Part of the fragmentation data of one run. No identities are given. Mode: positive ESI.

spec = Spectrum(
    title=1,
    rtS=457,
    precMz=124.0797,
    moz=[83.0597, 116.9699, 119.9601],
    relInt=[100, 50, 54]
)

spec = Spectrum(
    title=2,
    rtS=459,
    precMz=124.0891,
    moz=[84.0440, 110.9573, 115.9645, 116.9725, 124.0865],
    relInt=[8, 2, 4, 2, 100]
)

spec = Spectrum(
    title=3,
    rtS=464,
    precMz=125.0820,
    moz=[84.9444, 115.9642, 116.9674, 118.9642, 125.0805],
    relInt=[11, 10, 14, 14, 100]
)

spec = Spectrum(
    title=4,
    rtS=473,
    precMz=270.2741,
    moz=[88.0740, 135.0022, 138.0946, 141.0842, 148.0905, 149.1321, 208.0127, 211.1005, 230.1379, 231.1467, 243.0918, 243.1274, 270.2765],
    relInt=[6, 4, 5, 5, 8, 5, 4, 3, 5, 4, 5, 7, 100]
)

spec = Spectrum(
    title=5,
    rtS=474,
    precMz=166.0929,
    moz=[109.0753, 124.0860, 125.0373, 125.0777, 148.0849],
    relInt=[5, 100, 7, 14, 6]
)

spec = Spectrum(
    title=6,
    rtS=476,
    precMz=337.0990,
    moz=[123.0439, 239.1123, 320.0204, 335.3102],
    relInt=[43, 46, 52, 100]
)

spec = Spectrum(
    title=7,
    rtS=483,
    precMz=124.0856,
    moz=[83.0610, 115.9618, 124.0863],
    relInt=[1, 3, 100]
)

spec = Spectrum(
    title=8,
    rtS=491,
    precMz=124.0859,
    moz=[83.0608, 107.0562, 124.0870],
    relInt=[4, 2, 100]
)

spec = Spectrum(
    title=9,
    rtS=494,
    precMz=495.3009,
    moz=[93.9355, 133.0971, 173.0416, 184.0763, 184.8813, 198.0457, 217.0540, 226.9543, 233.2220, 237.9466, 252.8751, 253.9341, 271.2067, 284.8123, 302.8419, 313.2375, 319.9446, 320.3295, 322.3544, 340.3412, 348.8991, 352.9761, 411.2060, 438.1906, 453.0323, 491.8390, 492.9467, 495.3015],
    relInt=[3, 3, 4, 3, 3, 3, 6, 3, 3, 4, 3, 3, 3, 5, 4, 3, 4, 3, 2, 3, 3, 4, 3, 5, 4, 3, 3, 100]
)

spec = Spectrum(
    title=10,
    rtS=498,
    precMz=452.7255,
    moz=[79.0534, 80.9511, 85.1003, 138.1260, 152.0052, 184.1323, 184.8859, 224.0968, 226.9543, 233.0310, 268.3088, 270.3188, 271.3149, 290.1598, 312.9054, 320.8347, 336.9364, 353.0462, 360.9658, 365.8360, 382.3073, 408.4133, 409.1710, 409.4224, 436.4137, 437.4001, 450.2580, 451.1030],
    relInt=[6, 7, 7, 11, 7, 15, 7, 7, 6, 7, 15, 36, 6, 7, 7, 5, 5, 6, 7, 6, 6, 12, 6, 9, 100, 11, 12, 10]
)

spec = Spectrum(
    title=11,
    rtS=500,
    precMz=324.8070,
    moz=[90.9761, 104.0114, 125.0608, 158.9611, 168.0221, 184.8870, 186.8792, 192.8797, 201.0216, 210.0746, 216.9205, 223.0995, 243.8781, 261.8887, 279.9024, 283.0461, 284.2353, 284.2971, 285.2967, 286.2843, 322.9794, 323.1005, 323.1389],
    relInt=[6, 4, 4, 9, 5, 8, 8, 5, 4, 4, 5, 6, 4, 7, 7, 4, 5, 100, 25, 6, 9, 6, 6]
)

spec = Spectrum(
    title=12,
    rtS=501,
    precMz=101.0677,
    moz=[83.0822, 91.9598, 98.0051, 101.0695],
    relInt=[5, 4, 12, 100]
)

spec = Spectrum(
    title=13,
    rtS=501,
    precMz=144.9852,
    moz=[85.0392, 103.0843, 104.0425, 117.9783, 121.9652, 123.9662, 126.9680, 131.9619],
    relInt=[4, 5, 13, 7, 100, 9, 4, 8]
)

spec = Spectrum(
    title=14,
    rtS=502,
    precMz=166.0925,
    moz=[85.0392, 124.0868, 125.0775, 148.0889],
    relInt=[6, 100, 17, 4]
)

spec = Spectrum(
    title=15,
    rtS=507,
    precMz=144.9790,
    moz=[85.0414, 118.0658, 121.9660, 123.9566, 129.0288, 131.9606, 143.1010, 144.9799],
    relInt=[3, 4, 100, 7, 3, 7, 3, 15]
)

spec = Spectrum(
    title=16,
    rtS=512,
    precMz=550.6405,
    moz=[81.0300, 115.0737, 117.0922, 125.1384, 147.0523, 162.9087, 163.0001, 213.1208, 243.9482, 264.8373, 267.1735, 280.2586, 282.2783, 296.2587, 298.3504, 367.2758, 385.1562, 415.2069, 416.8711, 429.2823, 436.7014, 467.8113, 483.9939, 507.8004, 513.7344, 522.7967, 547.4518, 548.6402],
    relInt=[43, 27, 50, 30, 25, 23, 32, 26, 31, 25, 30, 30, 46, 29, 100, 25, 29, 29, 29, 25, 30, 33, 43, 26, 24, 26, 34, 25]
)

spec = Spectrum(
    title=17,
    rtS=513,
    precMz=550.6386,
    moz=[97.1010, 99.0435, 101.0981, 160.9137, 175.1336, 190.9126, 211.0153, 214.9811, 269.1555, 281.2923, 282.2765, 296.2548, 296.3365, 299.3494, 302.6801, 338.0828, 361.2436, 383.1160, 384.8965, 385.0718, 390.2561, 400.6914, 482.2399, 496.8296, 509.4099, 528.4673, 534.5944, 547.4794],
    relInt=[42, 43, 43, 55, 42, 58, 47, 45, 70, 53, 100, 66, 45, 85, 40, 45, 55, 49, 51, 45, 47, 70, 42, 60, 42, 57, 85, 42]
)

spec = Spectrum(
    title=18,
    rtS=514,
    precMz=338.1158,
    moz=[121.1030, 135.0043, 168.0354, 169.0365, 184.8849, 214.8554, 221.1504, 237.0869],
    relInt=[56, 69, 59, 59, 63, 78, 84, 100]
)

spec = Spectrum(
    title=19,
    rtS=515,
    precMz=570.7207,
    moz=[80.9395, 81.0248, 123.0395, 157.1052, 169.0322, 175.1245, 177.1090, 184.8632, 184.8974, 206.8655, 230.9019, 232.0729, 273.1876, 300.2880, 300.3226, 302.1984, 311.3335, 320.8620, 371.2509, 429.2224, 454.7643, 529.0737, 548.9750, 561.9386, 567.0786, 568.4495, 568.5646, 570.7186],
    relInt=[5, 4, 5, 7, 5, 5, 4, 5, 6, 6, 7, 5, 12, 7, 6, 5, 6, 5, 6, 7, 8, 5, 5, 8, 5, 5, 17, 100]
)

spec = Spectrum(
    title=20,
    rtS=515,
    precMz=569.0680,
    moz=[81.0301, 193.0695, 208.1095, 244.1683, 248.1656, 252.1296, 266.9627, 279.1533, 282.2775, 283.2797, 284.8113, 285.8148, 298.9969, 300.2943, 310.3148, 353.7744, 396.7489, 400.7240, 402.1708, 422.7429, 502.4182, 527.3665, 535.7267, 564.4940, 566.3662, 566.5839, 567.3288, 567.5449],
    relInt=[50, 43, 50, 91, 70, 61, 57, 48, 52, 43, 66, 75, 55, 100, 73, 52, 52, 45, 55, 100, 43, 50, 59, 75, 57, 86, 52, 73]
)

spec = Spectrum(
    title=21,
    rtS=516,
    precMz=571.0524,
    moz=[81.0287, 82.9444, 115.0744, 134.9771, 162.0308, 186.1174, 212.0445, 229.1403, 233.1752, 244.1658, 253.1710, 268.9353, 270.8678, 284.7924, 351.0790, 352.7999, 354.0425, 431.0907, 451.0207, 486.4516, 506.3322, 545.3543, 553.3615, 561.2168, 563.4211, 568.5613, 569.4450, 571.0496],
    relInt=[6, 4, 5, 4, 4, 12, 4, 6, 5, 8, 5, 4, 4, 4, 4, 6, 4, 5, 4, 4, 5, 6, 4, 4, 5, 7, 5, 100]
)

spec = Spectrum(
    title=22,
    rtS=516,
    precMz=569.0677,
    moz=[97.0639, 97.0963, 101.0565, 164.0109, 186.1229, 200.9510, 203.0231, 215.1440, 233.1734, 267.1776, 273.1807, 284.8123, 300.2894, 305.8865, 306.2142, 310.3057, 325.8393, 352.8001, 390.7267, 404.8156, 425.7246, 485.7961, 505.3352, 539.5034, 539.6090, 553.0394, 566.5818],
    relInt=[35, 32, 45, 35, 100, 56, 39, 49, 52, 46, 36, 64, 69, 66, 55, 55, 36, 91, 36, 45, 34, 35, 35, 32, 34, 36, 39]
)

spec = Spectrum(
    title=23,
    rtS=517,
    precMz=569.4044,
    moz=[117.0889, 138.9055, 184.8908, 216.9238, 231.1615, 235.1083, 247.8321, 269.0880, 284.7988, 302.7137, 309.3425, 310.3194, 311.7106, 352.8043, 383.1724, 387.0677, 389.8618, 426.7481, 519.3290, 531.7291, 566.5695, 566.6189, 567.3576, 567.5484],
    relInt=[100, 25, 21, 21, 21, 24, 24, 38, 23, 37, 21, 26, 27, 21, 30, 27, 20, 21, 27, 23, 24, 25, 21, 21]
)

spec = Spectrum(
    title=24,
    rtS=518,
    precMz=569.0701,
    moz=[81.0301, 117.0898, 157.1027, 175.1391, 213.0286, 233.1859, 244.1547, 267.1766, 282.2762, 284.8160, 291.2080, 295.2549, 300.2873, 310.3167, 311.3154, 356.3463, 362.9220, 383.2572, 397.8265, 438.2937, 467.3051, 496.8165, 527.1235, 545.9012, 548.9634, 563.7177, 565.7782, 566.5203],
    relInt=[74, 52, 39, 100, 43, 41, 55, 43, 71, 70, 75, 51, 43, 62, 72, 49, 42, 46, 45, 78, 42, 41, 46, 54, 46, 52, 45, 59]
)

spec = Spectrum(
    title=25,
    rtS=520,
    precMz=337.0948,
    moz=[114.0633, 123.1152, 162.9076, 169.0342, 184.8961, 242.8476, 265.0735, 299.0268, 299.1190, 319.1044, 321.2076, 334.1908],
    relInt=[28, 42, 75, 100, 30, 33, 32, 62, 35, 30, 27, 40]
)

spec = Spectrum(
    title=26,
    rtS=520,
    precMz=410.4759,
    moz=[141.1635, 150.0576, 185.1312, 186.2130, 213.0237, 224.1633, 243.9355, 284.8207, 307.1736, 346.0072, 352.8019, 376.3641, 391.3762, 408.4514, 410.4707],
    relInt=[6, 6, 13, 9, 6, 9, 9, 8, 6, 13, 6, 8, 6, 6, 100]
)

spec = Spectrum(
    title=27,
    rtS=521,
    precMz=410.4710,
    moz=[109.0980, 123.0443, 123.1129, 139.1305, 183.0484, 185.0455, 228.2654, 240.9924, 242.2191, 273.0995, 273.9907, 342.7762, 352.1361, 366.1696, 371.1642, 388.2444, 395.1997, 405.9595, 410.4729],
    relInt=[7, 9, 6, 6, 9, 7, 6, 11, 7, 8, 6, 6, 5, 7, 7, 6, 7, 6, 100]
)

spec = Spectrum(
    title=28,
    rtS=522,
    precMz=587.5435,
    moz=[80.9471, 82.9421, 184.8857, 212.1223, 218.9193, 235.1681, 250.8485, 264.2640, 275.1749, 284.8088, 294.9359, 297.1176, 299.1404, 300.1461, 301.1553, 302.8566, 316.1378, 316.9799, 325.0128, 342.7534, 344.7666, 352.8042, 418.2433, 422.1750, 477.1394, 538.9564, 566.8043, 587.5459],
    relInt=[7, 7, 7, 9, 7, 9, 8, 10, 7, 7, 6, 7, 35, 9, 6, 7, 7, 8, 6, 7, 6, 6, 6, 7, 7, 7, 6, 100]
)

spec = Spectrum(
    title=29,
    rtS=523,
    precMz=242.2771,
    moz=[85.1008, 116.0694, 127.9667, 133.9800, 148.0031, 150.1536, 184.8872, 187.0949, 217.9357, 219.0245],
    relInt=[87, 51, 60, 77, 51, 74, 100, 43, 36, 81]
)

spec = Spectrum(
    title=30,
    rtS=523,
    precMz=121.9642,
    moz=[98.0020, 121.9660],
    relInt=[19, 100]
)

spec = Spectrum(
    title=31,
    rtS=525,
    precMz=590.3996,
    moz=[90.9772, 115.0748, 117.0922, 186.1269, 215.1472, 244.1554, 244.1808, 252.8752, 284.8081, 291.1458, 352.8049, 420.7860, 421.2317, 447.2998, 543.9380, 546.6365, 587.4623, 587.5466, 588.4004, 588.5510, 588.8842, 590.4042],
    relInt=[4, 9, 4, 6, 6, 5, 5, 8, 6, 5, 11, 5, 4, 5, 4, 4, 6, 100, 8, 89, 4, 82]
)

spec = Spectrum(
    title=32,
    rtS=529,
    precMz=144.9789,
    moz=[104.0429, 121.9653, 121.9939, 122.9719, 123.9669, 131.9614, 135.9787, 144.9812],
    relInt=[2, 100, 1, 3, 1, 17, 1, 20]
)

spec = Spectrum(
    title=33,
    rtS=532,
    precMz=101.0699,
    moz=[83.0816, 101.0701],
    relInt=[3, 100]
)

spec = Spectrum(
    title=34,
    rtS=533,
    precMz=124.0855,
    moz=[83.0570, 84.0443, 107.0591, 124.0861],
    relInt=[1, 1, 2, 100]
)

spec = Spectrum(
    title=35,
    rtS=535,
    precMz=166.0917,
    moz=[84.0445, 108.0631, 123.0890, 124.0860, 125.0882, 147.0936, 149.0712, 151.0065],
    relInt=[5, 6, 9, 100, 21, 5, 8, 6]
)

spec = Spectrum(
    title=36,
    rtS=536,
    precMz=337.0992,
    moz=[102.0618, 137.1301, 148.0863, 151.1462, 152.0081, 153.0121, 163.1478, 169.0387, 185.8864, 190.9075, 206.1149, 259.2031, 291.8574, 324.7483, 333.0371, 335.1871],
    relInt=[59, 59, 55, 41, 55, 59, 59, 73, 41, 50, 52, 59, 48, 100, 39, 39]
)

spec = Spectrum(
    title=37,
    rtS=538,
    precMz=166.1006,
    moz=[80.9467, 84.0358, 107.0527, 123.0903, 124.0346, 124.0882, 125.0768, 125.0910, 166.0982],
    relInt=[4, 4, 5, 8, 5, 74, 6, 5, 100]
)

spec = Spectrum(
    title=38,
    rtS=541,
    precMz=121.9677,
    moz=[98.9474, 121.9649],
    relInt=[11, 100]
)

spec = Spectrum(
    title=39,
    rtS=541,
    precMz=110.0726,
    moz=[78.9994, 88.0045, 97.0094, 97.9977, 106.0140, 110.0712],
    relInt=[12, 64, 83, 20, 100, 46]
)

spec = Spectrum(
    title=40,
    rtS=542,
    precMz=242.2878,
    moz=[85.1005, 90.9743, 113.1256, 137.0966, 149.1258, 162.9125, 184.8798, 197.1019, 224.2030, 230.8737],
    relInt=[86, 83, 100, 90, 79, 83, 72, 97, 66, 76]
)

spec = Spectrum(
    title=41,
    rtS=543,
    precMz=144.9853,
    moz=[85.0407, 90.9341, 121.9649, 122.9319, 122.9662, 123.9678, 124.0559, 131.9605, 144.9816],
    relInt=[1, 2, 100, 2, 1, 2, 1, 11, 31]
)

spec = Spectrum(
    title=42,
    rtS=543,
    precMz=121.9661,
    moz=[82.0643, 121.9653],
    relInt=[8, 100]
)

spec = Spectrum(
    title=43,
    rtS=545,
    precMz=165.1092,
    moz=[83.0587, 84.0479, 123.0837, 124.0862, 137.0556, 147.0805, 148.0869, 149.0901, 165.1111],
    relInt=[11, 8, 11, 100, 4, 3, 13, 4, 34]
)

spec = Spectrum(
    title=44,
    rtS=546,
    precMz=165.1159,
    moz=[124.0845, 125.0680, 125.0840, 125.1072, 135.9854, 138.0698, 143.0244, 147.0997, 148.0844, 149.0710],
    relInt=[100, 5, 10, 6, 5, 9, 11, 9, 11, 11]
)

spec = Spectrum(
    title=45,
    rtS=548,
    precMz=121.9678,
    moz=[83.0590, 115.9831, 121.9639],
    relInt=[18, 26, 100]
)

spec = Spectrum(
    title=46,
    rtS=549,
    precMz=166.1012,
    moz=[83.0613, 84.0435, 107.0613, 109.0577, 120.0771, 123.0903, 124.0868, 125.0703, 147.0891, 148.0880, 150.0661],
    relInt=[4, 4, 9, 3, 9, 3, 100, 15, 4, 5, 8]
)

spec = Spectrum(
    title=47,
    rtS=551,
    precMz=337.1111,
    moz=[121.1000, 152.0025, 156.1377, 182.0391, 190.8978, 213.1347, 268.8518, 277.1088, 279.1852, 302.2948, 320.2857, 321.3057, 335.2505],
    relInt=[67, 64, 73, 51, 58, 64, 100, 58, 51, 64, 94, 88, 61]
)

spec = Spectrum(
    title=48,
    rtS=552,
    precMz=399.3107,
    moz=[97.1000, 135.0042, 170.0426, 177.9792, 184.8884, 190.9019, 197.0731, 222.9013, 228.9591, 231.0715, 233.9026, 254.1509, 284.8150, 285.7697, 303.8160, 352.7997, 365.1592, 377.9999, 379.3129, 383.2413, 397.2134, 399.3088],
    relInt=[8, 5, 9, 5, 14, 9, 5, 8, 8, 5, 5, 4, 13, 5, 4, 7, 4, 7, 5, 6, 4, 100]
)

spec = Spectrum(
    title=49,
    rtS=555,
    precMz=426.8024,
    moz=[90.9765, 123.0411, 158.9637, 172.9716, 175.1348, 182.1998, 184.1344, 190.8993, 196.1740, 207.1167, 207.2098, 208.9149, 210.9503, 213.0137, 226.9555, 241.0434, 256.8995, 258.8899, 258.9865, 312.8276, 342.7719, 355.2728, 361.2456, 376.2450, 386.9836, 408.3859, 424.5080, 425.2336],
    relInt=[100, 13, 8, 10, 7, 7, 7, 23, 9, 14, 9, 7, 8, 11, 18, 7, 8, 16, 8, 13, 8, 13, 8, 8, 13, 11, 14, 12]
)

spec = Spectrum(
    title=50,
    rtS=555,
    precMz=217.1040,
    moz=[80.9453, 90.9764, 177.0755, 215.1342, 217.1029],
    relInt=[22, 6, 7, 7, 100]
)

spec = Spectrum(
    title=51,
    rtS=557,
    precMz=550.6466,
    moz=[80.9453, 82.9432, 107.9674, 158.9586, 167.0132, 186.9918, 198.9960, 213.0644, 216.1259, 216.9251, 216.9805, 226.9488, 249.2594, 298.2744, 298.3470, 313.0681, 337.8683, 367.1651, 383.0093, 389.8661, 481.1344, 488.8813, 507.1921, 521.2547, 531.8331, 547.1854, 547.3713, 548.3525],
    relInt=[8, 8, 10, 7, 12, 8, 6, 11, 7, 38, 8, 19, 7, 7, 100, 8, 12, 9, 8, 8, 6, 10, 9, 8, 7, 10, 17, 12]
)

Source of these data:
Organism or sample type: Homo sapiens
Instrument: impact
Material: feces
Extract: ethanol-water (9:1)
Method: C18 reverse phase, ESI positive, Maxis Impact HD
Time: day 24
Clinical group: healthy
Title: Malawi Legume Study
Repository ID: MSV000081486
